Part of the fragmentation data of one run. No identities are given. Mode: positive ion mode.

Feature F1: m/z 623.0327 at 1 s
125.9911/886
189.9382/775
269.9393/709
289.9426/814
329.9557/900
331.9566/1320
333.9518/867
371.9716/900
373.9620/880
374.9572/998
393.9705/2272
413.9778/1662
415.9738/1090
416.9688/683
455.9884/1432
475.9932/2351
477.9875/2968
478.9901/677
540.0081/9999
541.0107/1688
558.0178/4840
623.0316/9377

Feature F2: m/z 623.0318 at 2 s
125.9937/1057
186.9693/573
271.9361/676
287.9434/652
289.9412/1310
290.9249/821
292.9288/573
331.9492/803
351.9611/887
373.9677/821
393.9703/3145
413.9735/1551
415.9729/2119
416.9578/616
455.9878/1829
475.9903/3072
477.9869/4242
540.0069/9999
541.0063/1756
558.0140/2668
559.0222/748
623.0314/9883

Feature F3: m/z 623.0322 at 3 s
125.9915/866
274.9346/744
289.9445/657
329.9608/1186
331.9551/1389
333.9459/832
351.9564/854
353.9586/727
391.9728/692
393.9686/3553
413.9774/1576
414.9618/663
415.9749/936
455.9885/2948
457.9785/1087
475.9954/2069
477.9906/3744
540.0069/9999
541.0126/1384
558.0156/2472
602.0237/657
623.0317/6813

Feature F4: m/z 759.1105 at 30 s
121.0651/3884
122.0721/461
136.0644/395
138.0933/1997
139.9476/468
242.0401/461
622.0280/9999
623.0361/1902
624.0312/695

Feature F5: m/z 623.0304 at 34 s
168.0029/615
246.9225/539
269.9346/574
291.9399/760
329.9554/655
331.9521/1014
349.9694/707
352.9501/516
353.9565/974
393.9708/2093
411.9716/835
413.9782/1421
415.9738/1479
455.9877/1542
457.9817/527
475.9935/1768
477.9894/3392
540.0051/9395
540.0917/736
541.0099/2209
558.0179/3799
623.0318/9999

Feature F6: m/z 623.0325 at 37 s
248.9770/660
269.9376/697
289.9434/791
290.9297/729
329.9632/579
331.9510/1594
350.9484/604
351.9581/1034
371.9685/623
393.9718/1389
394.9729/679
413.9807/1265
415.9712/1576
435.9832/642
455.9917/1196
457.9817/635
475.9933/2342
477.9888/4349
540.0065/7749
541.0090/822
558.0157/3824
623.0330/9999

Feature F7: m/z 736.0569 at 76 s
115.0365/1655
218.8012/983
249.0644/879
332.8767/965
360.8297/1000
372.7338/655
385.3305/724
393.9787/897
497.7646/655
568.0559/655
574.1460/724
606.9529/724
607.9868/742
612.8243/1034
622.0309/1000
626.8596/828
641.2652/810
644.0094/9999
644.1232/1052
645.0071/2585
648.2308/776
664.5224/655

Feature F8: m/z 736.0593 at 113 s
115.0347/2773
222.9935/1075
266.0369/817
354.0536/1355
374.9669/1355
402.9582/1032
464.9206/1570
478.9376/839
488.8418/688
499.9445/796
511.9903/796
529.8055/1011
532.8668/817
545.7416/624
549.6913/1139
562.8608/710
590.9572/1053
609.8555/624
624.0457/774
644.0072/9999
645.0177/1806
646.0511/688

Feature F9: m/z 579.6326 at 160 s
81.0334/1755
112.0508/9999
130.0661/1420
136.0610/9350
152.0541/2130
161.0622/1243
176.0755/1380
177.9850/1084
182.8014/1183
192.0737/1183
216.0879/3984
217.0918/1183
225.9658/1164
232.0869/1183
344.1847/1243
345.0417/1992
406.0526/1105
447.1558/1183
468.0680/1124
484.0672/1203
489.1538/1499
492.0593/1992

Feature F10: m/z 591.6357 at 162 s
81.0316/1367
106.9209/1950
112.0519/1256
127.0639/1479
136.0610/9999
136.0887/1659
152.0567/7153
161.0639/2489
188.1071/1659
199.8670/1412
204.0904/1503
216.0874/3901
250.1416/1637
305.0521/2219
314.0624/1525
370.1707/1704
385.0807/1300
394.0842/1300
425.0728/1323
444.1637/1367
583.0922/1457
589.2477/2085

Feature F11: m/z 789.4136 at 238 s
107.0917/3210
120.0774/4907
169.0972/4816
186.1248/5644
226.1810/3393
286.1378/4311
316.1711/3852
360.1501/4035
369.2112/3303
399.2246/4953
405.2112/3669
488.2116/5917
555.2922/4677
573.3091/5825
601.2943/7704
601.3360/3257
602.2984/6650
643.9999/3210
714.3823/6928
718.3724/6699
771.3959/5322
789.4158/9999

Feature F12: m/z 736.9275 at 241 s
136.0828/838
147.8639/852
213.1226/2583
213.1630/1047
214.1276/1340
240.1421/950
249.0926/950
263.1166/796
289.0649/768
289.1054/768
413.0725/768
419.9082/768
438.0308/768
506.8977/936
571.3342/796
625.9937/810
640.8372/1089
644.0128/9999
644.0983/1215
645.0134/2235
659.0504/824
727.4634/1047

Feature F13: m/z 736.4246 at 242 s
213.1230/6977
214.1336/1124
288.1668/1318
299.1625/1279
366.1470/988
374.1245/1008
377.0061/1066
386.0255/1628
424.2743/1047
475.7111/1047
543.1722/1260
558.2912/1279
564.9099/1047
567.7292/1124
606.1258/1027
614.7945/988
638.3190/1066
644.0125/9999
645.0213/2286
651.4031/988
707.2910/1221
718.1168/1240

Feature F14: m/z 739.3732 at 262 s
147.0698/1481
199.1904/1435
202.0679/1367
205.0914/2232
214.1568/1299
245.1055/1572
267.8981/1549
273.0010/1276
275.7240/1617
432.1555/1321
446.2653/1252
467.2424/1457
556.1231/1344
594.7859/1276
611.4767/1481
644.0107/9999
644.1630/1344
645.0064/3098
657.7551/1617
667.9396/1457
673.9846/1299
680.1501/1299

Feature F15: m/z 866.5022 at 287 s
145.0612/854
166.0896/728
183.1105/840
241.1010/742
241.1387/798
325.1837/911
342.1842/1737
344.1665/826
358.1835/897
376.2337/1722
455.2533/826
473.2766/9999
473.3691/812
474.2810/3654
475.2846/812
476.2657/911
542.7733/1036
573.3457/840
592.0786/756
630.8870/784
644.0131/1289
740.3065/770

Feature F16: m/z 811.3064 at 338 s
86.0953/579
151.0179/589
184.0751/589
337.1842/600
379.0771/467
379.1855/539
409.1690/1423
417.0007/600
424.2367/701
425.1356/9999
426.1356/2612
426.3192/559
427.1354/1351
428.1312/854
470.1941/569
524.9300/600
551.8694/549
639.7551/660
683.0815/579
697.1024/467
755.9813/457
787.6737/498

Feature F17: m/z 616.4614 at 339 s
103.0008/2444
115.0342/2534
117.0891/3393
119.8900/2986
133.0619/3032
169.0771/3032
173.0889/2942
175.1296/2578
199.0598/2895
259.0890/2805
285.9569/3393
388.1798/2489
396.9429/2671
407.1184/2851
409.1594/9999
409.1999/2489
411.8287/3122
416.9638/3213
476.0190/2895
497.2186/2715
524.2789/2715
558.0084/2534

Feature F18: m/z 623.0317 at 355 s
123.9550/813
208.9607/862
287.9426/1110
288.9280/981
289.9488/1179
311.9407/822
331.9547/1476
351.9594/793
393.9724/2457
395.9578/1040
413.9740/1446
415.9699/1437
455.9855/1862
456.9840/991
457.9812/1199
475.9950/3786
477.9909/3457
494.0151/892
496.0023/971
540.0048/9999
558.0179/2130
623.0331/8243

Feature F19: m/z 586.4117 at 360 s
87.0452/9999
115.0748/3667
153.0916/4399
181.0504/4934
193.1403/3867
202.1044/4533
205.0455/3601
242.2937/3999
285.6948/3999
303.1359/4599
317.1946/4934
354.3188/3867
381.2670/3667
416.0470/3733
424.7323/3733
449.1459/3798
449.2428/3601
487.0936/4333
489.0566/6264
505.1354/3667
510.9872/4533
565.1404/4799

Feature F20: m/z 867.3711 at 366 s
104.0586/353
244.2593/389
257.3031/308
343.0570/333
346.9968/273
365.1276/323
367.4140/283
391.9998/318
415.2066/283
418.4181/253
437.1933/682
437.2568/298
438.2045/353
439.1918/505
453.1672/9999
454.1714/3525
455.1662/1444
456.1633/752
495.1728/318
676.0958/283
790.9405/283
808.1344/308

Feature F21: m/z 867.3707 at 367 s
199.0864/381
201.8417/347
204.1074/388
244.9964/327
301.1458/354
398.9655/354
416.1972/456
437.2036/1307
438.2008/715
453.1677/9999
453.8006/375
454.1718/4421
454.2582/552
454.7581/388
455.1675/1887
456.1761/831
489.2766/334
597.8387/388
645.9900/484
701.0760/402
748.9420/381
827.0109/361

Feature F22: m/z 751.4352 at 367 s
131.0040/1000
180.1155/723
184.0734/1153
187.1486/984
213.0671/815
275.2091/984
321.0974/831
322.9560/785
338.2341/1108
348.0495/877
418.9106/892
437.1915/9999
437.2938/969
438.1971/5078
439.2050/892
457.1606/815
513.1150/923
538.6454/785
570.3460/800
584.8116/877
607.6088/754
663.0621/738

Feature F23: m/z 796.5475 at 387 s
117.0932/2711
147.1156/1428
165.9847/1575
236.0565/1662
264.2535/1312
287.1115/1137
361.2263/1312
393.2295/2129
481.3116/1078
506.8130/1370
516.9592/1225
554.3480/1603
558.8173/1370
577.9773/1225
600.1113/1166
603.9156/1807
639.3337/1370
697.9539/1837
738.7287/1108
740.8698/1632
775.0670/1108
796.5432/9999

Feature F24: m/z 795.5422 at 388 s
118.1012/1036
157.1197/894
202.0679/955
234.1819/996
256.1603/996
337.2722/1260
374.2013/915
407.3114/1097
427.9384/996
457.2417/1199
459.2885/915
541.8663/1260
585.3698/1016
606.5547/1118
607.5358/1077
622.0262/1321
624.9597/955
792.0154/1057
793.2466/915
793.3138/1057
793.5826/1138
795.5474/9999

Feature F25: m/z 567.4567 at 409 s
100.9134/734
104.1053/792
131.0040/748
137.0632/662
151.1549/878
152.9983/691
184.0694/1007
293.2058/792
295.2245/9999
295.2642/777
296.0006/820
296.2264/4157
297.1973/878
297.2256/806
302.1783/676
332.2349/748
367.3763/720
377.2413/676
411.2000/720
482.2451/806
492.2494/978
496.2931/720

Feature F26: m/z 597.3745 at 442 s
172.1226/450
185.1036/684
221.1447/525
230.0627/543
243.2847/478
245.0770/412
263.1812/431
268.9951/469
279.1604/459
296.9654/487
297.1093/459
301.1403/4152
302.1398/806
317.2192/619
319.2243/9999
320.2253/1659
321.2381/778
322.2559/412
340.8771/422
450.7986/412
528.9909/412
595.3781/2296

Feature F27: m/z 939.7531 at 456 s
84.0474/839
270.1610/826
339.2152/965
341.2067/1969
342.2379/712
343.1312/826
345.2361/3152
352.9398/737
354.3042/1029
357.2415/1322
359.2680/876
375.2357/686
532.3942/1169
637.4870/1029
638.4711/724
639.4865/9999
640.4900/6152
641.4276/762
641.4971/2440
642.4910/661
643.5123/737
715.2852/724

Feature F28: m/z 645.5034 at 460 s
111.0505/1345
123.1154/1106
207.1060/1019
222.8895/1345
265.2624/1106
283.2776/1279
314.1221/1084
323.1811/1063
343.1531/1345
343.2215/2234
345.2378/9999
346.0313/954
346.2401/1931
347.2553/1649
348.2646/976
348.9476/1019
349.2806/2539
350.3165/1019
365.2646/1454
434.9947/1171
478.8068/1041
585.6387/1041

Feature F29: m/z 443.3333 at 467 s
84.0766/891
102.0930/1016
107.0609/1016
119.0493/1123
128.1079/980
135.1222/1052
145.0541/1034
163.1363/945
175.0246/1034
217.0814/1158
222.7827/1141
283.2600/2210
284.2621/891
292.8353/1069
340.3211/998
341.3315/1622
364.2966/945
366.3407/1105
370.3007/1034
388.1998/1034
414.3016/1337
443.3363/9999

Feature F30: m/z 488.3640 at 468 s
127.0325/5415
161.1342/5764
177.1612/5178
194.0504/5764
226.1451/9060
244.0639/6238
277.9697/5531
281.0738/3530
283.2710/4118
310.2027/6001
315.2083/6001
324.3616/4472
343.2231/4941
344.1592/4941
397.0542/5415
433.8885/6944
445.2242/3649
455.0085/7530
473.2642/4235
475.2425/6944
485.5246/6824
488.3670/9999

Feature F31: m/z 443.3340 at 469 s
88.0783/671
102.0906/671
120.0838/657
123.1242/829
125.0951/785
136.0549/714
142.9477/685
183.0782/671
184.0747/743
191.1509/857
205.0627/800
228.1942/729
238.0486/1214
269.1877/886
283.2632/1771
300.2805/1014
327.1742/857
332.2310/785
335.4053/757
341.3279/843
364.2925/1171
443.3314/9999

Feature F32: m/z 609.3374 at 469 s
104.1052/712
105.0670/867
123.1198/776
164.9285/892
185.0752/763
194.1195/647
197.0776/828
203.0324/699
208.1126/660
229.1562/712
242.0339/712
253.1022/685
290.9400/712
312.2610/647
321.2497/1617
321.2898/699
333.2064/750
467.3762/1423
509.9407/957
599.8427/763
604.9705/673
609.3386/9999

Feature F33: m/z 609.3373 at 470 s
104.1104/1065
144.0787/981
156.9599/882
177.1186/1431
184.0750/1847
199.0326/882
227.1053/815
232.1084/799
263.1812/965
264.1560/1098
277.1512/1065
290.9262/998
293.2091/815
319.1764/1315
339.3373/1065
341.3042/1564
343.2189/848
345.2769/799
425.3875/965
467.3708/1764
479.2673/1015
609.3351/9999

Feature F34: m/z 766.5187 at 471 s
137.8320/1401
146.9827/1639
147.0791/1710
166.0661/1544
180.9112/1354
184.0720/9999
185.0730/1378
186.0811/1426
277.2096/1544
301.2110/1283
325.2817/1449
349.9392/1378
441.2310/1496
467.3680/2351
468.4466/1592
474.2109/1378
590.4825/1853
598.5867/1592
607.4899/2683
608.4970/1853
665.3359/1472
763.6429/1401

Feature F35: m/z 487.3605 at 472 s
119.0817/1255
121.0967/767
138.1263/1132
177.0764/697
205.9774/540
259.0954/558
265.1522/1132
290.1979/906
293.0562/540
317.2902/801
335.2160/784
343.1308/801
343.2268/749
369.0314/662
371.1883/575
382.1486/836
423.5123/627
441.7493/558
457.8705/732
484.9593/749
485.2089/1028
487.3578/9999

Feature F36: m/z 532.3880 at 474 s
133.0872/1720
167.0209/1990
177.1109/2035
198.0472/3032
233.1639/1990
263.1655/2172
271.1876/2307
297.1200/2216
314.7849/2216
335.0998/2261
362.0426/2713
367.3382/1855
394.1640/1900
435.2436/1720
438.7425/2487
459.2330/1990
468.3686/1764
472.2917/2533
477.0643/3302
515.2924/2216
529.4352/2126
532.3903/9999

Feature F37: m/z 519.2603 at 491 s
140.0678/1017
175.1378/924
183.9861/832
205.0146/795
217.0787/887
223.0679/1202
251.0461/1164
300.1674/1127
307.1141/1109
309.0453/868
332.2860/702
359.1779/868
396.0057/702
467.4575/1072
481.2988/758
488.4379/906
501.3593/665
503.0165/665
516.8148/980
517.3029/832
517.3753/868
519.2599/9999

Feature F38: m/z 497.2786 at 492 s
184.0718/792
189.0544/761
219.0542/839
232.0423/745
252.0474/1211
259.0030/870
307.1156/1227
308.1232/714
341.3110/1211
349.1967/730
361.0827/761
364.1868/776
365.1700/745
385.1532/947
386.1582/776
396.0371/1056
422.2375/776
441.2188/2313
442.2210/1227
443.2260/1196
463.7727/994
497.2783/9999

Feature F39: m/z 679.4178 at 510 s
90.9313/512
164.1129/485
184.0718/2040
248.9391/467
265.2828/503
267.1228/449
269.1329/449
324.2294/539
332.2280/494
339.1881/638
353.2650/548
379.9798/530
424.1311/467
473.2365/557
490.2584/476
493.7991/485
495.2578/530
545.3052/539
553.3348/476
562.5332/485
677.4077/593
679.4170/9999

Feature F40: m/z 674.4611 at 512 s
149.0595/1208
184.0739/3838
185.0686/677
219.1771/835
233.2154/790
267.1216/8959
268.1244/1444
294.3100/779
323.1854/9999
324.1873/2719
325.1962/1038
379.2489/948
415.1766/1444
417.1793/1106
433.1884/2800
434.1886/1140
471.2393/2990
489.2461/2529
518.4965/1174
527.2970/3115
573.4837/711
583.3616/812

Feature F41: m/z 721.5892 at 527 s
84.0529/699
142.0248/767
151.1513/712
167.1418/863
172.9820/712
180.2171/959
184.0746/9999
185.0756/835
191.8499/712
229.1084/740
239.2374/781
473.1089/726
479.2686/808
507.3726/740
569.1985/808
576.5026/712
577.5136/2219
577.5880/890
578.5194/1233
586.7319/726
609.4239/726
683.4152/808

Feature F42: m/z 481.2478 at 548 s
81.0709/1276
107.0896/1185
116.0578/1412
119.0471/1867
131.0837/1412
167.0132/1207
176.1018/1161
177.1109/1777
184.0748/1549
219.1864/1139
221.0710/1139
235.0709/1617
266.1114/1276
275.0811/1207
291.1132/1412
360.3651/1481
401.3635/1481
411.0952/1709
422.2863/1504
426.1874/1846
428.4606/1435
481.2450/9999

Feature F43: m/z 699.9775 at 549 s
93.0800/685
117.0911/1504
124.9996/596
143.0119/596
148.1396/587
157.1111/756
159.1386/614
175.1352/934
177.1162/569
184.0745/9999
185.0786/871
186.1224/1282
242.1856/569
242.2908/756
291.2162/836
336.1778/569
339.2908/721
447.2944/659
459.2675/641
605.5508/1272
697.3548/818
699.9798/925

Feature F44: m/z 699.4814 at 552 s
157.1168/1250
175.1316/1147
184.0735/9999
186.1222/2110
233.1670/1045
245.1677/1168
265.2496/1147
273.1953/1332
283.1506/984
302.8541/1004
381.7256/1045
404.2801/1291
425.2204/984
429.2841/2110
458.3901/1168
505.3371/1168
516.2451/984
575.7617/1147
599.4996/1045
603.5397/1147
605.5599/1742
688.4962/1106

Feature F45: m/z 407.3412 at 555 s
119.0840/1059
121.0684/2561
123.0427/1016
138.0938/1214
155.0707/1103
167.0800/1148
184.0733/9999
185.0768/1016
186.9693/927
194.0477/1081
226.8751/1081
264.2675/5297
264.3277/1810
265.0198/1898
265.2711/1214
283.0603/1324
294.2931/1016
323.2719/1390
325.2860/1236
370.3658/1214
403.2256/1081
405.1719/1103

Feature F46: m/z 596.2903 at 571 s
96.0840/1163
121.1053/1245
133.0939/1306
136.0849/1102
149.1305/1000
177.1106/959
184.8858/1877
307.2787/1346
308.0178/1306
309.3266/1081
310.3053/3674
311.3165/2142
327.3321/1959
328.3449/1102
334.6627/1102
477.1416/1102
498.2641/1266
517.3491/1122
536.3497/1204
583.3552/980
593.4086/1142
596.2893/9999

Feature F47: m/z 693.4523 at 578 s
107.0874/585
184.0735/1395
211.0931/709
227.1270/686
247.8012/585
311.2885/641
316.1932/663
367.3071/619
397.3586/630
437.2110/1844
453.1439/652
482.3534/641
505.3528/2137
505.4478/596
506.3490/1102
578.5256/641
586.3646/810
592.4647/821
687.2696/675
691.4489/866
691.5015/1102
693.4543/9999

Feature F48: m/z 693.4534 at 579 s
87.0478/1307
93.0685/1061
125.0929/1117
160.1339/1042
184.0741/2766
204.0960/1666
211.0944/2595
227.1368/1326
306.2902/1212
346.1829/1231
346.2346/1383
371.2382/1269
415.2285/1099
505.3444/2197
506.5215/1269
536.5160/1193
550.4891/1212
690.5441/1061
691.4423/2442
691.5345/1117
691.8307/1383
693.4548/9999

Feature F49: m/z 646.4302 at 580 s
97.9343/1001
135.0852/1066
154.0870/953
191.1620/1001
204.0875/969
219.1540/969
244.1300/1874
262.1402/2068
264.2696/1567
296.1852/1066
307.1781/1001
369.3563/1211
391.2016/986
474.2816/2358
475.2857/1114
526.3864/1131
586.4092/2600
587.4022/1001
643.5297/1680
644.5204/2213
644.5624/1228
646.4286/9999

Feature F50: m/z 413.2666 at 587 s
82.0637/991
86.0972/1022
123.1132/944
124.1188/743
125.0151/991
171.0068/1485
172.0106/898
173.8745/867
176.0701/898
184.0756/1223
189.0157/7909
203.0976/805
219.7783/759
264.2744/944
298.2551/1006
301.1404/9999
301.1872/1006
302.1440/913
350.1331/759
374.2548/759
411.3433/1022
413.2649/5790

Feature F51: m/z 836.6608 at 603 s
135.1152/1148
145.0900/1127
184.0740/9999
203.1288/1378
226.0703/1190
233.1702/1064
264.2630/1190
273.2210/1232
284.0075/1232
292.2131/1232
300.1911/1315
575.5040/1064
576.4963/1148
578.5266/1628
612.4304/1148
647.6000/1148
650.6215/1337
778.5897/1106
780.5483/2380
832.7199/1273
834.5649/1064
836.6572/5825

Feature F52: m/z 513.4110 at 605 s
85.0289/806
88.0448/872
123.1309/1040
144.0789/956
178.1150/956
215.0477/772
222.1334/788
237.9874/772
255.2637/990
256.2661/1308
271.1516/822
283.2618/1308
301.8120/788
336.7976/806
342.8807/755
354.3415/839
397.3769/956
401.2257/856
416.8139/772
457.2797/1158
470.3711/1107
513.4100/9999

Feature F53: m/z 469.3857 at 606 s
121.0597/915
133.0461/796
142.1244/756
209.1164/530
227.1990/676
241.1506/597
270.2328/583
278.7958/557
279.1876/663
285.2888/517
286.1793/650
297.1134/610
309.3248/623
328.3263/517
347.6681/583
352.2192/544
354.3381/544
367.3538/597
379.2674/743
414.3060/676
466.2290/637
469.3839/9999

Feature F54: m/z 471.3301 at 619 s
101.0693/862
137.0051/981
160.1064/832
172.0992/624
175.1115/1114
215.1500/803
225.0048/817
264.2698/1025
288.2335/728
322.3495/906
328.3228/698
407.0911/758
409.4046/906
409.7184/832
426.3159/713
428.2558/654
439.7095/832
456.3838/1055
468.3501/743
469.3246/951
469.3798/1634
471.3294/9999

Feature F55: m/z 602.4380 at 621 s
109.0983/1428
124.0890/1720
132.1076/2063
163.1110/1666
227.1297/1455
264.1178/1376
267.8916/1720
413.2828/1376
436.3352/1376
437.2035/1561
464.8950/1455
468.0850/1455
472.3048/1587
475.2958/1799
485.3102/1561
490.3217/3281
491.3206/1799
492.2628/1534
570.5365/1693
599.4722/1983
600.4235/1693
602.4368/9999

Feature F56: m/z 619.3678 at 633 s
86.0412/1988
153.1215/1765
249.0396/1848
252.9446/1821
331.9594/3110
337.2215/1793
351.9639/2353
393.9665/2773
393.9981/2016
413.9816/2998
416.9445/1988
455.3229/1737
455.9866/2016
475.9903/2688
477.9889/4985
526.1433/1793
540.0055/9999
558.0174/5600
560.5136/1821
600.5793/1821
606.2045/1904
619.3640/4594

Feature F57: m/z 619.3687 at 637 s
177.1137/1666
208.9659/2707
249.9939/1927
264.2761/1979
289.9529/1510
290.9268/1510
309.2827/1615
351.9640/1537
399.3829/1640
413.9781/3073
415.9804/2213
455.9862/2344
457.9832/1927
477.9891/7397
478.9910/1719
540.0031/9999
541.0182/1562
558.0149/4062
559.0333/1588
594.3836/1640
617.5153/2031
619.3674/5078

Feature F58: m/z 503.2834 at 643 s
122.0701/1133
133.1034/1933
137.0772/2071
200.0610/1354
217.1547/1133
226.2080/1215
244.2597/1326
272.0002/1326
283.2543/1409
297.1578/1629
338.0759/994
369.1541/1215
371.2539/1022
399.2201/1463
445.3083/1629
457.2778/5854
458.2739/1850
485.3978/967
500.5334/1712
501.3101/1354
501.3520/2265
503.2843/9999

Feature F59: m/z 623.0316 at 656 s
248.0085/2266
268.9926/1999
277.0660/1866
282.2797/2185
292.9378/3092
310.9879/1759
313.1799/3971
331.9499/1759
351.9550/4479
455.9954/2665
458.0034/2799
475.9910/4211
477.9887/3785
519.9921/2266
540.0029/8477
540.9839/2185
554.4045/2373
558.0211/2879
559.0244/2346
619.3508/4932
621.3722/2665
623.0323/9999

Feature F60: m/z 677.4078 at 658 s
81.0709/1463
87.0479/1621
116.0771/1621
138.9055/1396
183.1348/1396
264.2707/1734
293.1688/1577
304.1442/1418
343.1826/1306
398.2950/1306
437.2656/1329
455.2714/1689
493.2418/2071
511.2213/1306
550.3225/2342
601.5922/1644
606.3602/1418
617.5047/1306
617.5752/1666
660.5873/1487
675.3860/1396
677.4089/9999

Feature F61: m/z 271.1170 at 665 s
118.0666/1366
119.0674/1551
121.0749/1389
130.0637/1435
132.0481/1319
147.0677/1435
147.0938/1227
159.0689/2614
160.0695/1319
161.0483/1482
173.0812/2500
175.0643/9999
176.0671/1227
177.9081/1505
186.0539/8588
188.0722/3657
198.0583/1273
201.0730/1203
214.0926/1227
231.1405/1273
242.9967/1389
257.1442/1319

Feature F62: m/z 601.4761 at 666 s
133.0892/1733
177.1105/1620
177.1275/1534
198.0776/1676
215.1376/1676
233.1816/1704
309.1910/1704
319.2215/3493
323.2429/1505
348.7724/1733
373.1973/1761
385.2397/1534
397.2158/1789
416.2938/1620
475.0421/1648
503.3180/1449
540.9630/1590
557.4631/1562
583.5518/1733
599.4882/2386
599.8174/1449
601.4781/9999

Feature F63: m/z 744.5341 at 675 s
67.0585/1621
85.1022/1990
123.0404/1327
151.1426/1523
184.0738/3022
265.2549/1302
267.2596/1424
297.1541/1572
333.1086/1548
339.2902/2358
346.1793/1229
461.2799/1474
465.2289/1916
534.3313/1376
561.4907/1474
577.5190/1817
605.5562/2309
606.5422/1769
615.5167/1793
616.5102/1793
703.4572/1867
744.5411/9999

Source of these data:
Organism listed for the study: Homo sapiens
MS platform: maXis
Study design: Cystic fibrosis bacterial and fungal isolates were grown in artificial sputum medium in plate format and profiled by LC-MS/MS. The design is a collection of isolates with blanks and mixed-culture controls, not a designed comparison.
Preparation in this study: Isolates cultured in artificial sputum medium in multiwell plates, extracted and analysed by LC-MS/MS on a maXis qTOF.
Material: culture
Medium: artificial sputum medium
Study: CF Strains ASM Media
